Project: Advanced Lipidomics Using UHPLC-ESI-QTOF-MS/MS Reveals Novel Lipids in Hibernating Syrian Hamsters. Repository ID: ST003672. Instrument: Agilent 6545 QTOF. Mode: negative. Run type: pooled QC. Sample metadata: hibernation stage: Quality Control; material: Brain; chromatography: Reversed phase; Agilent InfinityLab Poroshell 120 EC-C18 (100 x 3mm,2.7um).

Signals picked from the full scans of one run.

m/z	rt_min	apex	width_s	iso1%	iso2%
664.517	11.30	1.1e3	6	51	-
644.507	11.30	9.2e2	6	-	-
668.545	11.30	8.7e2	8	-	-
849.530	11.30	8.5e2	6	-	-
930.538	11.30	8.4e2	7	69	-
694.495	11.30	8.4e2	4	-	-
609.547	11.30	7.9e2	5	-	-
158.975	11.31	4.6e3	7	17	-
625.410	11.31	1.8e3	4	-	-
632.543	11.31	1.2e3	5	-	-
846.791	11.31	1.2e3	6	66	-
656.548	11.31	1.1e3	7	-	-
591.532	11.31	8.9e2	6	-	-
644.461	11.32	5.9e3	7	44	93
648.568	11.32	4.8e3	7	-	-
592.528	11.32	2.3e3	7	44	-
646.503	11.32	2.2e3	7	50	-
1078.555	11.32	1.9e3	7	70	-
684.523	11.32	1.5e3	7	56	-
640.552	11.32	1.4e3	7	-	-
878.715	11.32	1.2e3	6	-	-
732.304	11.33	1.2e3	7	-	-
1136.557	11.33	1.1e3	12	-	-
666.511	11.33	1.1e3	7	-	-
692.598	11.33	9.7e2	7	-	-
608.557	11.33	9.4e2	5	-	-
1160.556	11.33	8.2e2	5	-	-
639.572	11.33	8.1e2	7	-	-
654.566	11.34	2.3e3	6	45	-
802.639	11.34	1.1e3	5	74	-
696.576	11.34	1.7e3	7	50	-
638.536	11.34	8.5e2	7	-	-
635.504	11.36	1.2e3	7	-	-
511.016	11.36	1.1e3	9	-	-
1145.654	11.36	7.8e2	5	-	-
1022.565	11.36	7.4e2	5	-	-
981.649	11.37	4.2e3	6	53	20
651.475	11.37	2.3e3	5	43	42
126.057	11.37	1.6e3	42	-	-
1063.652	11.37	1.5e3	5	67	-
870.621	11.37	1.2e3	14	-	-
253.216	11.37	1.1e3	34	-	-
418.325	11.37	7.7e2	5	-	-
859.561	11.38	2.0e3	9	61	-
429.014	11.38	8.1e2	9	-	-
217.002	11.39	1.8e3	99	-	-
757.499	11.39	1.2e3	5	-	-
147.004	11.39	9.1e2	15	-	-
482.298	11.39	8.6e2	7	-	-
843.657	11.39	4.6e3	6	58	21
798.563	11.39	1.2e3	7	-	-
943.485	11.39	9.9e2	5	-	-
884.571	11.39	8.4e2	13	-	-
1006.593	11.39	8.0e2	3	-	-
987.588	11.39	7.9e2	11	-	-
1190.606	11.39	7.6e2	4	-	-
1066.615	11.40	5.7e3	4	55	19
1148.618	11.40	2.4e3	4	55	-
861.484	11.40	1.4e3	5	54	-
925.660	11.40	1.3e3	6	53	-
924.591	11.40	1.1e3	5	-	-
879.567	11.40	9.1e2	5	-	-
960.636	11.40	8.8e2	4	-	-
668.601	11.41	1.6e3	8	-	-
1060.641	11.41	1.0e3	6	-	-
1021.659	11.41	9.0e2	3	-	-
596.529	11.41	8.9e2	9	-	-
724.580	11.41	8.5e2	18	-	-
839.503	11.41	8.5e2	3	-	-
938.653	11.42	4.5e3	5	53	25
978.641	11.42	2.7e3	7	62	-
894.633	11.42	2.4e3	4	51	-
156.942	11.42	8.9e2	11	-	-
1042.638	11.42	8.4e2	4	-	-
910.622	11.43	2.3e3	4	52	-
908.660	11.43	2.0e3	3	43	-
885.641	11.44	5.9e3	4	58	20
964.669	11.44	4.9e3	4	55	22
667.598	11.44	4.4e3	7	-	-
904.645	11.44	2.8e3	3	44	-
936.638	11.44	2.7e3	3	57	-
1046.672	11.44	1.6e3	4	51	-
888.653	11.44	1.2e3	5	-	-
1068.652	11.44	1.0e3	2	-	-
102.964	11.44	8.6e2	6	-	-
154.947	11.44	8.6e2	14	-	-
355.285	11.44	8.2e2	10	-	-
905.585	11.45	1.5e3	16	-	-
515.446	11.45	9.1e2	8	-	-
850.556	11.46	1.4e3	6	66	-
914.604	11.46	9.0e2	6	61	-
679.491	11.46	9.0e2	6	-	-
854.649	11.46	8.1e2	2	-	-
868.612	11.47	4.2e3	4	54	-
802.573	11.47	2.3e3	6	69	-
661.521	11.47	2.2e3	5	48	33
677.490	11.47	2.2e3	5	-	-
303.232	11.47	1.5e3	12	-	-
887.499	11.47	1.4e3	11	59	-
950.606	11.47	1.4e3	9	-	-
839.637	11.47	9.6e2	4	-	-
285.221	11.47	9.3e2	11	-	-
838.556	11.48	3.7e3	21	-	-
823.582	11.48	2.5e3	9	-	-
886.579	11.48	1.3e3	8	-	-
525.466	11.48	2.6e3	5	40	-
656.581	11.48	1.7e3	5	52	-
871.621	11.48	1.2e3	10	-	-
916.624	11.48	1.1e3	7	-	-
825.581	11.48	8.9e2	8	-	-
1032.609	11.48	8.0e2	8	-	-
843.629	11.49	4.1e3	2	45	17
773.582	11.49	1.8e3	5	44	-
866.650	11.49	1.0e3	6	83	-
718.538	11.50	5.3e3	5	47	11
1012.634	11.50	4.0e3	8	26	-
932.645	11.50	2.7e3	5	53	-
986.583	11.50	1.3e3	8	-	-
800.543	11.50	8.3e2	5	-	-
958.575	11.51	4.9e3	5	58	19
1634.229	11.51	3.1e3	5	98	55
983.018	11.51	2.5e3	4	-	-
1582.176	11.51	1.9e3	4	109	56
824.579	11.51	1.9e3	11	-	-
706.550	11.51	1.5e3	5	-	-
874.823	11.51	8.4e2	4	-	-
922.658	11.52	2.4e3	6	55	-
988.636	11.52	2.1e3	4	72	24
850.600	11.52	2.1e3	9	36	-
944.601	11.52	1.4e3	9	50	-
1040.578	11.52	1.4e3	6	71	-
171.138	11.52	1.0e3	30	-	-
879.548	11.52	8.8e2	7	88	-
636.555	11.52	8.5e2	3	-	-
951.610	11.52	8.2e2	8	68	-
822.579	11.53	4.9e3	5	-	-
675.569	11.53	9.4e2	3	-	-
865.518	11.53	8.0e2	8	-	-
900.591	11.53	8.0e2	5	-	-
705.547	11.53	4.3e3	6	-	-
904.578	11.53	2.5e3	14	-	-
931.601	11.53	1.9e3	7	-	-
772.585	11.53	1.7e3	5	-	-
519.369	11.53	1.0e3	3	-	-
683.524	11.53	9.8e2	5	-	-
205.159	11.53	9.6e2	13	-	-
383.173	11.53	9.1e2	14	-	-
1026.604	11.53	8.9e2	9	-	-
788.557	11.54	3.0e3	4	55	-
783.514	11.54	1.8e3	9	54	-
655.552	11.54	1.6e3	7	-	-
353.213	11.54	7.4e2	14	-	-
878.638	11.55	2.8e3	3	63	-
1174.633	11.55	2.5e3	10	63	-
1028.578	11.55	1.1e3	19	-	-
900.576	11.55	1.1e3	3	-	-
493.338	11.55	8.2e2	10	-	-
212.063	11.56	7.7e2	15	-	-
864.572	11.57	5.4e3	19	49	-
869.673	11.57	3.5e3	3	59	20
799.594	11.57	3.4e3	4	42	-
1036.642	11.57	3.3e3	5	63	23
279.232	11.57	2.0e3	29	-	-
790.579	11.57	1.7e3	3	-	-
1118.643	11.57	1.2e3	5	66	-
951.676	11.57	9.9e2	5	-	-
914.653	11.58	5.0e3	4	46	-
854.633	11.58	2.0e3	6	62	-
996.656	11.58	1.6e3	4	48	-
936.636	11.58	1.0e3	3	-	-
730.560	11.58	9.5e2	4	-	-
270.251	11.58	9.2e2	16	-	-
1532.161	11.58	9.0e2	2	98	-
221.153	11.58	8.2e2	15	-	-
185.081	11.58	7.6e2	15	-	-
886.623	11.58	3.8e3	4	50	-
946.575	11.58	2.3e3	17	56	-
1518.189	11.58	1.3e3	2	89	-
1018.638	11.58	1.0e3	2	-	-
751.549	11.59	4.7e3	4	-	-
990.563	11.59	4.4e3	4	52	18
829.564	11.59	3.1e3	3	45	-
1072.565	11.59	1.7e3	5	60	-
383.351	11.59	1.2e3	20	-	-
213.185	11.59	9.4e2	37	-	-
819.629	11.59	7.5e2	2	-	-
940.669	11.60	4.4e3	7	57	25
797.557	11.60	1.8e3	5	45	-
932.608	11.60	1.7e3	7	61	-
1544.206	11.60	1.2e3	2	117	-
802.512	11.60	1.2e3	4	-	-
713.534	11.60	1.2e3	3	-	-
666.295	11.60	1.0e3	4	-	-
962.651	11.60	9.6e2	3	-	-
613.504	11.60	8.1e2	2	-	-
1154.567	11.60	8.0e2	2	-	-
972.640	11.61	6.0e3	4	59	-
912.638	11.61	4.3e3	4	53	-
863.648	11.61	2.7e3	4	77	-
884.663	11.61	2.5e3	5	57	-
